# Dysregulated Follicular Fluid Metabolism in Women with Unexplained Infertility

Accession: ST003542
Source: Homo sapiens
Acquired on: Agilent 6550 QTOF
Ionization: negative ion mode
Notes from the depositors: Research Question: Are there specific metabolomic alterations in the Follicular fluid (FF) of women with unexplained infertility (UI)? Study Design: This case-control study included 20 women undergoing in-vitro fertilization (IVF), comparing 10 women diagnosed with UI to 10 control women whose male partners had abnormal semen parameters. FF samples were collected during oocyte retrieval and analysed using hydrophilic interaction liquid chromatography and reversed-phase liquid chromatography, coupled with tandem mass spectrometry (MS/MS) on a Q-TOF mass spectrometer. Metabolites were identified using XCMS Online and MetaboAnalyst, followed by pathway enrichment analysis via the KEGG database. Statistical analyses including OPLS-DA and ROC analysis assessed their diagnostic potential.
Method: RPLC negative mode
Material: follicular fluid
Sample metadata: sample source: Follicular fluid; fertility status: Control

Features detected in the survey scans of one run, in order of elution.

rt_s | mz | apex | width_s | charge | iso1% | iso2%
989 | 422.996 | 4.2e3 | 89 | - | - | -
989 | 250.993 | 4.1e3 | 254 | - | - | -
989 | 262.991 | 4.1e3 | 258 | - | - | -
989 | 410.994 | 4.0e3 | 72 | - | - | -
989 | 344.992 | 4.0e3 | 203 | - | - | -
989 | 224.993 | 3.9e3 | 227 | - | - | -
989 | 320.993 | 3.9e3 | 19 | - | - | -
989 | 258.990 | 3.8e3 | 64 | - | - | -
989 | 476.999 | 3.6e3 | 133 | - | - | -
989 | 580.998 | 3.5e3 | 262 | - | - | -
989 | 462.997 | 3.5e3 | 35 | - | - | -
989 | 146.986 | 3.5e3 | 257 | - | - | -
989 | 270.986 | 3.4e3 | 71 | - | - | -
989 | 530.995 | 3.4e3 | 57 | - | - | -
989 | 353.196 | 3.4e3 | 14 | - | - | -
989 | 312.994 | 3.4e3 | 295 | - | - | -
989 | 337.199 | 3.2e3 | 18 | - | - | -
989 | 288.995 | 3.0e3 | 86 | - | - | -
989 | 194.987 | 2.9e3 | 125 | - | - | -
993 | 325.180 | 3.1e4 | 13 | 1 | 20 | 7
993 | 311.164 | 2.6e4 | 13 | 1 | 16 | -
993 | 339.195 | 1.9e4 | 15 | 1 | 23 | -
993 | 297.148 | 8.3e3 | 18 | - | - | -
993 | 309.170 | 7.7e3 | 14 | - | - | -
993 | 170.985 | 5.5e3 | 260 | - | - | -
993 | 208.982 | 3.6e3 | 41 | - | - | -
993 | 274.992 | 3.6e3 | 267 | - | - | -
993 | 465.298 | 3.2e3 | 15 | - | - | -
997 | 128.890 | 2.9e4 | 134 | 1 | 12 | 106
997 | 132.884 | 1.2e4 | 128 | - | - | -
997 | 155.908 | 8.8e3 | 12 | - | - | -
997 | 161.840 | 7.5e3 | 201 | - | - | -
997 | 153.866 | 6.1e3 | 81 | - | - | -
997 | 157.905 | 5.4e3 | 17 | - | - | -
997 | 155.863 | 4.7e3 | 30 | - | - | -
997 | 110.974 | 3.9e3 | 22 | - | - | -
997 | 159.843 | 3.7e3 | 202 | - | - | -
997 | 150.858 | 3.4e3 | 164 | - | - | -
998 | 144.867 | 6.0e4 | 192 | - | - | -
998 | 146.864 | 5.8e4 | 189 | - | - | -
998 | 148.861 | 2.0e4 | 194 | - | - | -
998 | 256.763 | 9.6e3 | 17 | - | - | -
998 | 166.832 | 9.2e3 | 209 | - | - | -
998 | 134.891 | 8.5e3 | 67 | - | - | -
998 | 156.893 | 7.1e3 | 48 | - | - | -
998 | 198.805 | 6.8e3 | 159 | - | - | -
998 | 258.760 | 6.2e3 | 21 | - | - | -
998 | 176.832 | 6.1e3 | 24 | - | - | -
998 | 254.766 | 5.7e3 | 18 | - | - | -
998 | 185.872 | 4.0e3 | 17 | - | - | -
998 | 203.796 | 3.1e3 | 31 | - | - | -
998 | 141.887 | 2.9e3 | 52 | - | - | -
1001 | 197.806 | 4.2e5 | 154 | - | - | -
1001 | 195.809 | 3.4e5 | 155 | - | - | -
1001 | 162.837 | 2.0e5 | 187 | - | - | -
1001 | 199.802 | 1.9e5 | 156 | - | - | -
1001 | 164.834 | 6.3e4 | 192 | - | - | -
1001 | 201.799 | 3.6e4 | 168 | - | - | -
1001 | 172.836 | 2.1e4 | 23 | 1 | 13 | 90
1001 | 193.813 | 1.7e4 | 144 | - | - | -
1001 | 158.844 | 1.1e4 | 170 | - | - | -
1001 | 170.831 | 1.1e4 | 103 | - | - | -
1001 | 168.833 | 8.6e3 | 123 | - | - | -
1001 | 196.808 | 6.5e3 | 29 | - | - | -
1001 | 229.879 | 5.8e3 | 15 | - | - | -
1001 | 231.875 | 3.9e3 | 17 | - | - | -
1001 | 228.882 | 3.0e3 | 17 | - | - | -
1002 | 160.840 | 2.1e5 | 184 | - | - | -
1002 | 163.837 | 5.4e3 | 212 | - | - | -
1002 | 200.802 | 3.8e3 | 61 | - | - | -
1005 | 847.624 | 2.9e3 | 29 | 1 | 56 | -
1007 | 792.523 | 8.5e3 | 23 | 1 | 49 | -
1007 | 818.531 | 4.5e3 | 29 | - | - | -
1008 | 816.523 | 5.3e3 | 28 | - | - | -
1010 | 737.527 | 5.0e3 | 21 | 1 | 45 | 43
1014 | 154.895 | 1.0e4 | 50 | - | - | -
1016 | 508.333 | 7.2e3 | 20 | 1 | 34 | -
1016 | 506.317 | 3.0e3 | 17 | 1 | 36 | -
1018 | 530.295 | 4.5e4 | 17 | 1 | 24 | 31
1018 | 480.303 | 2.6e4 | 17 | 1 | 24 | 4
1018 | 558.324 | 1.7e4 | 16 | 1 | 28 | 33
1018 | 578.294 | 5.5e3 | 19 | 1 | 29 | 56
1018 | 504.302 | 5.5e3 | 17 | 1 | 31 | -
1018 | 540.323 | 4.0e3 | 17 | 1 | 29 | 15
1018 | 528.296 | 2.9e3 | 17 | 1 | 28 | -
1019 | 554.294 | 1.1e4 | 19 | 1 | 30 | -
1019 | 556.301 | 7.6e3 | 17 | 1 | 31 | -
1030 | 132.866 | 3.5e3 | 46 | - | - | -
1035 | 134.863 | 3.6e3 | 44 | - | - | -
1046 | 134.914 | 2.9e3 | 33 | - | - | -
1047 | 150.884 | 9.9e3 | 19 | - | - | -
1047 | 152.880 | 9.0e3 | 17 | - | - | -
1052 | 132.918 | 4.4e3 | 35 | - | - | -
1057 | 142.946 | 3.5e3 | 31 | - | - | -
1058 | 174.918 | 3.4e3 | 39 | - | - | -
1058 | 221.840 | 2.9e3 | 29 | - | - | -
1061 | 156.952 | 5.3e3 | 42 | - | - | -
1062 | 192.927 | 4.1e3 | 37 | - | - | -
1090 | 255.817 | 3.5e3 | 314 | 1 | 10 | -
1106 | 257.814 | 3.5e3 | 180 | - | - | -
